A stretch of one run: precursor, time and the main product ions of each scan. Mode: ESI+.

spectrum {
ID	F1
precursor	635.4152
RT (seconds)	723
> 635.4123 1.000
> 158.9543 0.202
> 633.3854 0.134
> 482.4050 0.129
> 162.9821 0.122
> 230.9722 0.113
> 433.1745 0.113
> 511.8174 0.112
> 162.0368 0.108
> 204.8026 0.103
> 220.9902 0.101
> 313.1016 0.099
> 498.3796 0.099
> 382.2357 0.098
> 116.9843 0.096
> 90.9735 0.094
> 389.2241 0.094
> 111.0373 0.093
> 451.1434 0.091
> 554.8383 0.091
> 327.2001 0.089
> 197.1070 0.087
}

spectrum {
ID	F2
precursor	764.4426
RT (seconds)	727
> 764.4431 1.000
> 380.2017 0.326
> 745.0839 0.314
> 389.2141 0.271
> 409.2199 0.266
> 551.9760 0.254
> 343.1878 0.237
> 467.7579 0.237
> 518.2651 0.226
> 679.3876 0.226
> 760.2303 0.220
> 490.2576 0.211
> 732.6639 0.209
> 186.0995 0.206
> 525.7908 0.203
> 751.8786 0.203
> 417.7120 0.194
> 187.1157 0.191
> 171.0758 0.186
> 736.6618 0.186
> 761.1883 0.186
> 371.2182 0.183
}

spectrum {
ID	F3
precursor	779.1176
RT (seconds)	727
> 779.1193 1.000
> 409.2171 0.270
> 433.2282 0.217
> 747.6494 0.212
> 747.1657 0.210
> 710.4888 0.189
> 467.2689 0.179
> 583.8444 0.179
> 739.1565 0.179
> 775.9164 0.179
> 777.4323 0.177
> 354.1783 0.174
> 375.1950 0.174
> 583.3286 0.174
> 186.1001 0.172
> 776.1913 0.172
> 221.9788 0.162
> 223.7831 0.162
> 322.1652 0.162
> 776.4516 0.162
> 255.0279 0.159
> 435.2440 0.159
}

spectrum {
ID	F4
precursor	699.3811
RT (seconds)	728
> 699.3802 1.000
> 496.2700 0.634
> 438.2295 0.421
> 696.6309 0.395
> 696.3804 0.389
> 409.2189 0.382
> 467.2544 0.292
> 434.9850 0.284
> 467.7370 0.274
> 697.6462 0.271
> 373.1853 0.268
> 447.2455 0.268
> 525.2874 0.268
> 583.3187 0.255
> 473.9150 0.218
> 697.5779 0.218
> 294.9027 0.216
> 695.8932 0.213
> 696.1284 0.213
> 124.0882 0.200
> 567.6247 0.200
> 619.6724 0.200
}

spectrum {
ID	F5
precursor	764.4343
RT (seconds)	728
> 764.4271 1.000
> 554.2960 0.166
> 467.2442 0.161
> 438.2354 0.152
> 409.2203 0.138
> 583.3294 0.118
> 752.5223 0.115
> 707.1606 0.105
> 380.6966 0.102
> 675.9446 0.100
> 612.3361 0.099
> 732.8839 0.097
> 737.4073 0.097
> 427.2176 0.096
> 695.8801 0.095
> 747.6994 0.091
> 437.7297 0.090
> 438.1914 0.089
> 653.0153 0.087
> 302.1724 0.086
> 409.1780 0.083
> 747.1600 0.083
}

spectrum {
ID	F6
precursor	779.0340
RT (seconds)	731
> 779.0376 1.000
> 429.1913 0.246
> 397.1968 0.172
> 375.1568 0.170
> 186.0877 0.166
> 754.5458 0.164
> 351.1635 0.160
> 721.7031 0.156
> 724.5682 0.150
> 175.0985 0.146
> 322.1324 0.146
> 415.8434 0.146
> 449.2018 0.146
> 496.7824 0.146
> 663.8265 0.146
> 742.7115 0.146
> 711.3597 0.144
> 186.0107 0.142
> 746.1173 0.142
> 339.1437 0.140
> 104.0783 0.132
> 775.3647 0.132
}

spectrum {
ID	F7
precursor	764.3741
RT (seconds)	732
> 764.3722 1.000
> 409.6872 0.100
> 409.1817 0.087
> 496.7245 0.081
> 467.2234 0.072
> 439.2051 0.061
> 380.6679 0.061
> 612.2891 0.060
> 438.2036 0.058
> 563.2714 0.058
> 612.7986 0.057
> 371.1747 0.055
> 747.3483 0.055
> 516.2389 0.055
> 747.1054 0.053
> 555.2895 0.052
> 746.8480 0.052
> 641.3187 0.051
> 762.1305 0.049
> 165.0644 0.047
> 744.3362 0.047
> 662.8929 0.047
}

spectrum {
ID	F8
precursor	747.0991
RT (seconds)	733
> 747.1064 1.000
> 743.8510 0.459
> 745.0322 0.397
> 745.3638 0.385
> 496.7401 0.353
> 496.2271 0.328
> 744.7031 0.303
> 525.2576 0.239
> 612.2770 0.216
> 714.0826 0.204
> 380.1736 0.202
> 400.6900 0.202
> 117.0646 0.197
> 554.2574 0.193
> 733.3143 0.193
> 258.1137 0.186
> 742.3311 0.179
> 342.1454 0.177
> 576.2907 0.177
> 381.1777 0.174
> 410.2013 0.172
> 744.6133 0.170
}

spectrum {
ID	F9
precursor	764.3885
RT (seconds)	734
> 764.3869 1.000
> 409.1913 0.060
> 467.2189 0.059
> 747.1116 0.051
> 554.7836 0.050
> 583.7941 0.049
> 186.0912 0.049
> 747.8707 0.048
> 525.7537 0.047
> 747.3617 0.046
> 641.8256 0.045
> 612.2940 0.044
> 746.8676 0.043
> 680.3364 0.042
> 496.7363 0.040
> 762.7977 0.039
> 758.0727 0.038
> 529.2227 0.036
> 746.2919 0.036
> 505.2449 0.036
> 396.8524 0.035
> 429.7892 0.035
}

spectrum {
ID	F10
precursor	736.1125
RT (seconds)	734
> 736.1051 1.000
> 733.3540 0.215
> 467.2218 0.159
> 505.2517 0.159
> 301.1434 0.151
> 699.6234 0.148
> 410.2004 0.141
> 447.2192 0.141
> 474.2209 0.133
> 389.1786 0.132
> 567.2462 0.130
> 661.8302 0.129
> 679.3516 0.129
> 721.3491 0.129
> 388.1847 0.127
> 124.0567 0.124
> 170.9778 0.124
> 311.1527 0.122
> 380.6808 0.122
> 494.2355 0.121
> 699.8334 0.119
> 700.3334 0.119
}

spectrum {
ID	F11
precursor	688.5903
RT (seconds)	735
> 688.5895 1.000
> 685.5803 0.308
> 685.0774 0.257
> 493.2108 0.177
> 438.2103 0.168
> 495.2391 0.158
> 481.7084 0.151
> 685.8299 0.145
> 117.0752 0.144
> 216.9101 0.140
> 673.8323 0.135
> 89.0445 0.133
> 380.1823 0.133
> 680.3551 0.128
> 235.1112 0.126
> 502.2396 0.126
> 335.1574 0.123
> 157.0727 0.121
> 183.0811 0.121
> 655.5960 0.121
> 226.9103 0.119
> 467.7673 0.119
}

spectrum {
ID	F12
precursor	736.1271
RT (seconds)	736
> 736.1212 1.000
> 699.3600 0.537
> 467.2244 0.393
> 215.1135 0.325
> 722.1104 0.297
> 721.6258 0.271
> 410.1979 0.264
> 438.7161 0.238
> 516.3006 0.234
> 383.8353 0.224
> 175.1014 0.210
> 612.3173 0.199
> 378.4490 0.196
> 689.1233 0.194
> 102.0517 0.192
> 663.7852 0.192
> 533.2531 0.185
> 701.8814 0.185
> 439.7048 0.180
> 688.6159 0.178
> 732.6219 0.178
> 267.1361 0.175
}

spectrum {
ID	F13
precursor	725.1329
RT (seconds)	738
> 725.1296 1.000
> 438.2221 0.317
> 721.6524 0.234
> 392.1998 0.228
> 721.8826 0.225
> 721.4074 0.219
> 377.1928 0.202
> 447.2458 0.198
> 496.2479 0.198
> 722.1395 0.198
> 409.2066 0.194
> 446.7470 0.178
> 401.8958 0.171
> 395.6954 0.169
> 351.6824 0.165
> 387.1889 0.165
> 448.8904 0.165
> 460.2291 0.163
> 157.0242 0.161
> 340.6835 0.161
> 584.6307 0.159
> 554.7885 0.154
}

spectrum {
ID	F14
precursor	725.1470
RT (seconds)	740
> 725.1492 1.000
> 467.2512 0.358
> 525.2866 0.345
> 721.8984 0.260
> 380.2062 0.245
> 721.7803 0.225
> 583.3298 0.210
> 688.8896 0.197
> 409.2150 0.186
> 209.1041 0.183
> 496.2694 0.179
> 565.9586 0.179
> 131.0794 0.172
> 607.8286 0.170
> 508.2826 0.168
> 648.6486 0.168
> 721.9957 0.168
> 469.2570 0.166
> 641.8723 0.166
> 435.2252 0.164
> 643.6564 0.164
> 467.7697 0.162
}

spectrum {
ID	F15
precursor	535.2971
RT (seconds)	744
> 535.2972 1.000
> 532.3626 0.095
> 221.0654 0.093
> 173.0203 0.085
> 87.9749 0.084
> 357.1527 0.084
> 355.2404 0.082
> 158.9553 0.081
> 264.9270 0.081
> 468.3351 0.081
> 216.0636 0.080
> 450.2428 0.077
> 487.2312 0.076
> 288.8502 0.074
> 111.0358 0.073
> 135.0028 0.073
> 233.0666 0.071
> 397.1728 0.071
> 162.9931 0.070
> 401.1245 0.070
> 419.2324 0.070
> 474.6803 0.070
}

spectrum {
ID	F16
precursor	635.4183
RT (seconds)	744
> 635.4197 1.000
> 509.2963 0.120
> 633.3942 0.112
> 158.9566 0.092
> 452.7815 0.085
> 289.0191 0.084
> 298.0829 0.084
> 331.1910 0.082
> 133.1085 0.080
> 632.4165 0.078
> 220.9974 0.077
> 550.3321 0.077
> 633.4430 0.077
> 608.1417 0.073
> 176.9991 0.072
> 341.2547 0.072
> 361.1120 0.070
> 518.0413 0.070
> 569.2385 0.070
> 238.0984 0.068
> 230.9709 0.062
> 371.1995 0.062
}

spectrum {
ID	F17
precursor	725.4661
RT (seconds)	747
> 725.4639 1.000
> 438.2737 0.167
> 525.8466 0.134
> 438.7816 0.111
> 380.2350 0.109
> 496.3192 0.107
> 467.7892 0.102
> 315.1826 0.089
> 447.2918 0.087
> 454.0617 0.087
> 186.1199 0.084
> 549.3124 0.084
> 722.2576 0.084
> 215.1383 0.083
> 409.7524 0.083
> 710.4572 0.082
> 395.8943 0.081
> 175.1299 0.079
> 389.2379 0.078
> 306.1941 0.077
> 705.7087 0.077
> 722.2142 0.076
}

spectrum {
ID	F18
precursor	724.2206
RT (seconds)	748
> 724.2296 1.000
> 371.2273 0.917
> 133.0814 0.800
> 351.2163 0.788
> 409.2580 0.729
> 679.4502 0.682
> 721.4532 0.682
> 721.7119 0.676
> 342.2105 0.659
> 721.9796 0.635
> 438.7723 0.624
> 315.1869 0.618
> 233.1660 0.612
> 620.4070 0.571
> 301.8442 0.547
> 525.3283 0.547
> 721.8663 0.506
> 526.3466 0.500
> 632.9024 0.494
> 157.0956 0.488
> 342.2337 0.488
> 429.2682 0.482
}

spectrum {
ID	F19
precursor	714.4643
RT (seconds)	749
> 714.4570 1.000
> 525.3342 0.319
> 438.2723 0.221
> 409.2597 0.212
> 710.9501 0.203
> 679.4520 0.193
> 712.8773 0.187
> 117.0878 0.164
> 554.3667 0.164
> 641.4280 0.164
> 195.0018 0.159
> 351.2175 0.149
> 447.2816 0.149
> 712.8339 0.149
> 373.2242 0.146
> 379.3851 0.144
> 90.9765 0.142
> 577.8602 0.141
> 335.4024 0.137
> 574.3637 0.137
> 455.3201 0.122
> 656.8845 0.121
}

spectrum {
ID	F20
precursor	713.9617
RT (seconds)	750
> 713.9639 1.000
> 710.7133 0.537
> 712.4065 0.439
> 429.2654 0.396
> 409.2563 0.383
> 496.3134 0.368
> 389.2456 0.350
> 322.1960 0.325
> 438.7889 0.310
> 554.8572 0.307
> 612.9084 0.301
> 485.0697 0.294
> 711.9734 0.294
> 699.9764 0.288
> 583.8901 0.273
> 455.2955 0.267
> 510.8082 0.261
> 554.3585 0.261
> 102.0678 0.258
> 498.0793 0.258
> 699.4709 0.258
> 133.0824 0.251
}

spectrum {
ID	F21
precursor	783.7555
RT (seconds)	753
> 783.7520 1.000
> 554.2864 0.148
> 438.2237 0.138
> 525.2621 0.126
> 725.6344 0.100
> 764.8314 0.100
> 737.3790 0.093
> 447.2299 0.090
> 400.1301 0.089
> 762.1511 0.089
> 522.2652 0.088
> 751.3951 0.088
> 743.6398 0.087
> 418.1945 0.084
> 761.6354 0.084
> 323.1623 0.083
> 505.2539 0.082
> 474.5772 0.081
> 775.0297 0.081
> 701.4544 0.080
> 700.6071 0.078
> 554.7770 0.077
}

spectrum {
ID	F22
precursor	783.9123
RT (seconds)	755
> 783.9155 1.000
> 409.2862 0.235
> 117.0974 0.200
> 244.1798 0.170
> 554.4000 0.163
> 583.4181 0.162
> 380.2761 0.154
> 373.2575 0.141
> 389.2643 0.132
> 584.9182 0.117
> 273.1978 0.107
> 371.7742 0.101
> 97.0782 0.100
> 351.2526 0.100
> 525.3865 0.098
> 525.8886 0.098
> 313.2130 0.097
> 521.3714 0.095
> 670.4707 0.095
> 255.1703 0.094
> 495.8408 0.094
> 496.3746 0.094
}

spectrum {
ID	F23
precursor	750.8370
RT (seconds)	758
> 750.8325 1.000
> 747.3391 0.242
> 714.3060 0.204
> 409.3130 0.168
> 715.0723 0.159
> 379.7818 0.143
> 742.5989 0.138
> 703.5459 0.125
> 527.8279 0.114
> 747.6251 0.114
> 393.2854 0.110
> 738.3901 0.110
> 102.0772 0.107
> 323.2399 0.106
> 585.7809 0.106
> 175.1762 0.103
> 215.1763 0.102
> 714.5605 0.101
> 744.0895 0.101
> 429.3380 0.099
> 496.8854 0.099
> 186.1439 0.098
}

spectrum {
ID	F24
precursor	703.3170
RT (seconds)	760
> 703.3160 1.000
> 701.3135 0.316
> 700.5596 0.291
> 700.3078 0.270
> 438.3414 0.248
> 496.3907 0.233
> 371.2916 0.231
> 525.4232 0.223
> 409.3196 0.217
> 554.4352 0.204
> 380.2983 0.193
> 467.8736 0.185
> 700.0575 0.183
> 447.3561 0.166
> 352.2710 0.164
> 273.2290 0.161
> 215.1684 0.155
> 583.4646 0.155
> 541.4249 0.147
> 688.5507 0.146
> 410.3235 0.144
> 117.1051 0.142
}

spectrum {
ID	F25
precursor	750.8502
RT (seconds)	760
> 750.8518 1.000
> 409.3201 0.244
> 641.5182 0.236
> 642.0093 0.223
> 747.6074 0.223
> 729.0813 0.219
> 157.1395 0.211
> 438.3397 0.205
> 438.8537 0.199
> 736.8466 0.199
> 603.4777 0.189
> 447.3555 0.180
> 680.5109 0.176
> 639.5434 0.172
> 390.9734 0.170
> 679.5494 0.170
> 101.0751 0.168
> 464.6840 0.168
> 737.1070 0.164
> 400.3215 0.162
> 748.3657 0.160
> 670.5453 0.158
}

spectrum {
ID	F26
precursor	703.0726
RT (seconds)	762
> 703.0708 1.000
> 700.5596 0.519
> 699.8068 0.412
> 700.3575 0.266
> 554.4551 0.247
> 186.1528 0.229
> 416.3210 0.222
> 496.4120 0.222
> 516.4103 0.222
> 699.5565 0.210
> 700.0643 0.202
> 409.3220 0.193
> 517.7640 0.187
> 671.5358 0.179
> 467.3755 0.175
> 554.3801 0.168
> 517.4293 0.166
> 244.2134 0.164
> 700.1464 0.164
> 521.4120 0.156
> 101.1120 0.146
> 355.2804 0.141
}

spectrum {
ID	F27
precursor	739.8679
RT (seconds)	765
> 739.8688 1.000
> 736.6092 0.417
> 467.3748 0.251
> 525.4370 0.239
> 177.1522 0.229
> 612.5209 0.226
> 737.3921 0.217
> 215.1785 0.203
> 409.3420 0.189
> 447.3616 0.169
> 736.8530 0.167
> 525.9306 0.163
> 554.4659 0.150
> 504.0756 0.146
> 396.6599 0.138
> 438.3628 0.136
> 729.1218 0.135
> 313.2515 0.133
> 703.8421 0.132
> 496.4064 0.130
> 310.2852 0.129
> 306.2536 0.127
}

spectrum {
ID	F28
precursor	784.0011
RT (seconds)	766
> 784.0023 1.000
> 525.4395 0.113
> 583.4840 0.110
> 389.3163 0.098
> 496.9052 0.093
> 751.3699 0.090
> 496.4060 0.086
> 175.1632 0.085
> 737.6382 0.084
> 522.6707 0.082
> 409.3356 0.080
> 780.4139 0.075
> 761.6339 0.072
> 739.6074 0.068
> 751.0878 0.066
> 206.8447 0.064
> 374.3047 0.064
> 764.5667 0.064
> 753.1370 0.063
> 186.1544 0.061
> 554.9616 0.061
> 99.1024 0.060
}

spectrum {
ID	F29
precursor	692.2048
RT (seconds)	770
> 692.2028 1.000
> 641.4191 0.714
> 689.4525 0.699
> 688.6999 0.521
> 689.7031 0.494
> 688.9451 0.448
> 621.4077 0.359
> 186.1259 0.336
> 583.3707 0.320
> 689.4891 0.313
> 380.2419 0.305
> 527.6709 0.301
> 286.2129 0.297
> 434.9546 0.297
> 612.3835 0.286
> 351.2188 0.282
> 438.7682 0.278
> 677.6859 0.274
> 508.9622 0.270
> 555.3772 0.270
> 390.1957 0.266
> 215.1445 0.263
}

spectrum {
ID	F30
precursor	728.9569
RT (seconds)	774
> 728.9557 1.000
> 714.4472 0.302
> 496.3135 0.209
> 454.9483 0.204
> 725.6976 0.193
> 725.9581 0.185
> 641.4117 0.179
> 438.2729 0.165
> 487.8032 0.165
> 725.1950 0.147
> 708.1002 0.139
> 440.2512 0.137
> 301.0538 0.134
> 342.2131 0.131
> 679.4453 0.131
> 670.4097 0.128
> 720.5484 0.128
> 724.9734 0.125
> 603.4744 0.123
> 667.3947 0.121
> 371.2257 0.118
> 405.2433 0.118
}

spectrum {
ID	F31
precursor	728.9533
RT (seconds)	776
> 725.6910 1.000
> 726.1310 0.481
> 725.2054 0.440
> 692.6856 0.419
> 718.3153 0.402
> 678.8713 0.398
> 560.3638 0.374
> 516.8182 0.369
> 389.2354 0.365
> 648.0543 0.365
> 670.4186 0.357
> 81.0658 0.349
> 409.2477 0.340
> 89.0555 0.328
> 648.5807 0.328
> 663.0585 0.320
> 724.0808 0.320
> 339.1888 0.315
> 117.0898 0.311
> 503.2910 0.307
> 525.8183 0.307
> 692.4412 0.307
}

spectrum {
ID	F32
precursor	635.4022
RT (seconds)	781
> 635.3991 1.000
> 158.9528 0.197
> 633.3826 0.156
> 633.8303 0.150
> 415.2757 0.141
> 499.1477 0.135
> 218.9020 0.130
> 90.9700 0.124
> 226.9338 0.124
> 162.9792 0.111
> 509.2576 0.111
> 416.1349 0.105
> 293.0070 0.103
> 392.9162 0.103
> 329.2218 0.100
> 358.9762 0.100
> 511.2828 0.098
> 563.3264 0.098
> 435.0264 0.096
> 524.7515 0.094
> 355.0774 0.092
> 399.2262 0.092
}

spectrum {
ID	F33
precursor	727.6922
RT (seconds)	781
> 725.4286 1.000
> 724.9250 0.463
> 409.2395 0.410
> 525.3210 0.360
> 725.1933 0.324
> 583.3521 0.316
> 197.1063 0.285
> 467.2708 0.285
> 496.2888 0.266
> 554.3418 0.260
> 725.0464 0.260
> 724.4459 0.255
> 525.8078 0.247
> 438.2446 0.244
> 447.2504 0.241
> 264.1481 0.238
> 553.8245 0.233
> 371.2162 0.227
> 380.2361 0.224
> 322.6901 0.222
> 467.7838 0.219
> 396.2291 0.213
}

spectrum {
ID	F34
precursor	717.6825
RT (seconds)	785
> 717.6879 1.000
> 714.6773 0.465
> 714.4293 0.438
> 714.1758 0.396
> 703.4108 0.361
> 157.0935 0.358
> 713.9337 0.337
> 467.2803 0.332
> 703.1844 0.326
> 225.0688 0.283
> 380.2165 0.273
> 583.3475 0.259
> 554.8345 0.254
> 668.8803 0.246
> 489.3030 0.235
> 146.0844 0.222
> 174.9255 0.222
> 574.3412 0.222
> 689.4254 0.214
> 708.5499 0.214
> 409.1100 0.208
> 436.9243 0.206
}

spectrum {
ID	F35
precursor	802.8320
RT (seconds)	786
> 802.8313 1.000
> 467.7808 0.378
> 679.4226 0.239
> 438.2467 0.175
> 790.6353 0.175
> 505.2969 0.173
> 117.0843 0.170
> 460.2769 0.170
> 602.0460 0.170
> 287.8382 0.162
> 633.3865 0.157
> 755.4639 0.155
> 583.3478 0.148
> 166.0750 0.144
> 661.4260 0.144
> 524.2884 0.142
> 612.3618 0.142
> 766.2163 0.142
> 496.8067 0.139
> 497.2898 0.139
> 186.1150 0.137
> 380.2154 0.137
}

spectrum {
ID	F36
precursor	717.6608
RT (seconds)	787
> 717.6630 1.000
> 194.9841 0.358
> 714.1620 0.282
> 714.4148 0.256
> 496.2795 0.218
> 467.2726 0.210
> 409.2309 0.194
> 555.3087 0.184
> 157.1098 0.179
> 496.7888 0.165
> 351.1873 0.163
> 699.4116 0.160
> 565.8132 0.150
> 438.2586 0.148
> 554.3229 0.147
> 614.0114 0.139
> 703.6633 0.139
> 525.2979 0.137
> 703.1363 0.137
> 653.1140 0.134
> 204.1182 0.132
> 704.4229 0.129
}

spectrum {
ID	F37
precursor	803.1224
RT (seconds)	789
> 803.1213 1.000
> 117.0731 0.299
> 467.2502 0.238
> 199.0744 0.209
> 583.8068 0.204
> 787.1768 0.194
> 248.1378 0.185
> 797.7191 0.180
> 351.1829 0.177
> 765.1689 0.177
> 755.8722 0.172
> 670.3921 0.167
> 479.9174 0.163
> 582.8121 0.163
> 737.4091 0.160
> 255.1360 0.158
> 495.7665 0.158
> 311.1103 0.155
> 755.4132 0.155
> 761.0620 0.155
> 762.7190 0.155
> 749.7528 0.153
}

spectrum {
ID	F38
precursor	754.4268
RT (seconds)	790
> 754.4313 1.000
> 583.3396 0.352
> 583.8248 0.347
> 415.8893 0.277
> 612.3406 0.253
> 496.2959 0.250
> 728.4262 0.234
> 750.6633 0.210
> 751.1825 0.208
> 575.9758 0.201
> 717.8955 0.201
> 752.6870 0.196
> 751.6729 0.187
> 386.3238 0.184
> 566.9708 0.182
> 699.4436 0.180
> 739.6768 0.180
> 114.8980 0.175
> 563.3180 0.173
> 496.2569 0.170
> 682.3063 0.168
> 293.1679 0.158
}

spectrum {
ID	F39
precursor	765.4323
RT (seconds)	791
> 765.4304 1.000
> 415.8947 0.274
> 762.1711 0.265
> 380.2035 0.256
> 409.2150 0.232
> 458.2462 0.214
> 454.9154 0.212
> 728.6575 0.207
> 140.0641 0.172
> 409.7155 0.172
> 467.7674 0.169
> 228.7891 0.167
> 750.4367 0.167
> 729.4205 0.165
> 732.9128 0.165
> 554.8132 0.163
> 728.8975 0.163
> 763.4524 0.163
> 215.1147 0.158
> 626.2263 0.156
> 717.8902 0.151
> 282.1772 0.147
}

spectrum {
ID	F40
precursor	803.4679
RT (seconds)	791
> 803.4773 1.000
> 801.6947 0.270
> 554.8078 0.224
> 612.3802 0.208
> 255.1311 0.186
> 505.2838 0.184
> 754.1710 0.178
> 438.2525 0.162
> 765.6730 0.162
> 641.8611 0.160
> 410.2226 0.154
> 496.7897 0.149
> 454.9289 0.147
> 584.3354 0.147
> 157.0999 0.145
> 754.6649 0.145
> 186.1032 0.140
> 438.1401 0.140
> 525.3059 0.138
> 765.1340 0.136
> 801.4743 0.136
> 467.2647 0.134
}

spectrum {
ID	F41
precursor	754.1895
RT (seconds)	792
> 754.1868 1.000
> 438.2433 0.412
> 157.0888 0.361
> 750.9161 0.346
> 186.1014 0.296
> 750.4431 0.282
> 751.1853 0.282
> 718.4115 0.280
> 612.4055 0.261
> 525.3024 0.259
> 467.7630 0.256
> 467.2611 0.248
> 641.3588 0.240
> 649.3770 0.240
> 400.2162 0.237
> 313.1628 0.224
> 624.6908 0.214
> 153.0884 0.208
> 750.6920 0.208
> 173.0860 0.206
> 554.3206 0.206
> 498.5991 0.203
}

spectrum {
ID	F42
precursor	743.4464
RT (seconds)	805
> 743.4478 1.000
> 371.2152 0.345
> 706.6843 0.265
> 496.7986 0.249
> 467.2808 0.229
> 740.1917 0.209
> 416.2524 0.171
> 177.1174 0.161
> 386.2204 0.159
> 739.8491 0.159
> 117.0824 0.151
> 390.9108 0.151
> 409.2594 0.149
> 438.2523 0.149
> 157.0928 0.147
> 342.1998 0.143
> 496.2918 0.143
> 506.9698 0.141
> 271.1279 0.135
> 498.9853 0.135
> 721.1989 0.135
> 299.1822 0.134
}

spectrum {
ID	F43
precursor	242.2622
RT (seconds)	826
> 142.1462 1.000
> 242.2622 0.411
> 184.1880 0.386
> 186.2046 0.384
> 100.1039 0.141
> 173.1104 0.107
> 187.2116 0.106
> 143.9622 0.103
> 181.1152 0.103
> 130.1483 0.097
> 135.0622 0.095
> 119.0557 0.094
> 210.0578 0.087
> 154.9843 0.086
> 143.1527 0.084
> 128.1305 0.081
> 132.9589 0.081
> 133.9608 0.074
> 101.1049 0.072
> 240.1487 0.068
> 116.9589 0.066
> 129.1360 0.064
}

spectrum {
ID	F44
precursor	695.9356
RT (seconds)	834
> 695.9308 1.000
> 322.1857 0.364
> 87.0422 0.298
> 447.2636 0.287
> 457.4655 0.280
> 147.0990 0.276
> 474.2712 0.276
> 409.8972 0.273
> 554.3500 0.273
> 306.1970 0.269
> 475.2717 0.265
> 559.2633 0.265
> 610.0242 0.258
> 255.1397 0.255
> 424.2722 0.251
> 186.1136 0.247
> 220.9935 0.247
> 335.1881 0.247
> 635.3711 0.247
> 644.3857 0.247
> 165.0955 0.244
> 324.3803 0.244
}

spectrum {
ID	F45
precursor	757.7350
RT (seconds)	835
> 757.7284 1.000
> 525.3354 0.293
> 554.8539 0.255
> 726.8511 0.235
> 753.7531 0.232
> 526.3201 0.212
> 699.4427 0.210
> 355.9675 0.204
> 736.0662 0.202
> 381.2369 0.199
> 301.9836 0.189
> 390.0475 0.189
> 729.4528 0.189
> 319.1904 0.182
> 525.8322 0.182
> 720.6956 0.182
> 695.4489 0.179
> 699.9516 0.174
> 685.6907 0.172
> 380.2400 0.169
> 438.3282 0.169
> 487.8170 0.167
}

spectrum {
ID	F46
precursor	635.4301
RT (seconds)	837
> 635.4342 1.000
> 633.4056 0.183
> 371.7248 0.132
> 227.0270 0.126
> 228.9811 0.121
> 373.2123 0.121
> 221.0022 0.119
> 563.3470 0.117
> 231.1128 0.115
> 158.9666 0.113
> 175.1249 0.113
> 275.1373 0.112
> 479.0316 0.112
> 509.2961 0.112
> 162.9924 0.110
> 480.1678 0.110
> 327.2198 0.108
> 398.8788 0.108
> 439.2855 0.102
> 107.9617 0.099
> 125.0983 0.097
> 467.3047 0.097
}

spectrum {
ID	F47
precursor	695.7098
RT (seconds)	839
> 695.7066 1.000
> 583.8784 0.174
> 415.9405 0.171
> 496.3159 0.171
> 679.4505 0.149
> 612.3964 0.143
> 322.2021 0.137
> 149.0814 0.130
> 498.6620 0.125
> 692.0453 0.125
> 656.9106 0.124
> 682.6797 0.122
> 286.9344 0.119
> 662.7114 0.119
> 416.2568 0.117
> 528.8386 0.114
> 692.1822 0.114
> 321.1895 0.111
> 192.9990 0.109
> 467.3082 0.109
> 497.7923 0.108
> 683.5474 0.108
}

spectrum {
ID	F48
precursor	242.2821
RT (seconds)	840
> 242.2814 1.000
> 142.1575 0.938
> 186.2199 0.494
> 100.1106 0.278
> 184.2045 0.167
> 187.2221 0.163
> 143.1618 0.087
> 130.1571 0.085
> 128.1416 0.073
> 101.1131 0.051
> 185.2123 0.037
> 211.1181 0.037
> 125.1492 0.035
> 95.0827 0.031
> 161.0912 0.030
> 148.0858 0.030
> 150.9761 0.029
> 170.0940 0.029
> 68.9858 0.029
> 197.1267 0.029
> 201.0141 0.029
> 223.1624 0.029
}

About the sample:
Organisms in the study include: Staphylococcus aureus, Staphylococcus haemolyticus, Acinetobacter pittii, Pantoea conspicua
MS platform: maXis
Study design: Bacterial isolates from the International Space Station were extracted with 50% methanol and profiled by C18 LC-MS/MS in positive mode. The study pairs metabolomic data with metagenomes of each isolate. Runs include isolate samples, solvent and resuspension buffer blanks.
Run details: method: C18 reversed phase, positive mode, maXis Impact; extract: 50% methanol; material: bacterial isolate extract
Title: Metabolome vs Metagenome Project
Tags: Bacteria, ISS
Repository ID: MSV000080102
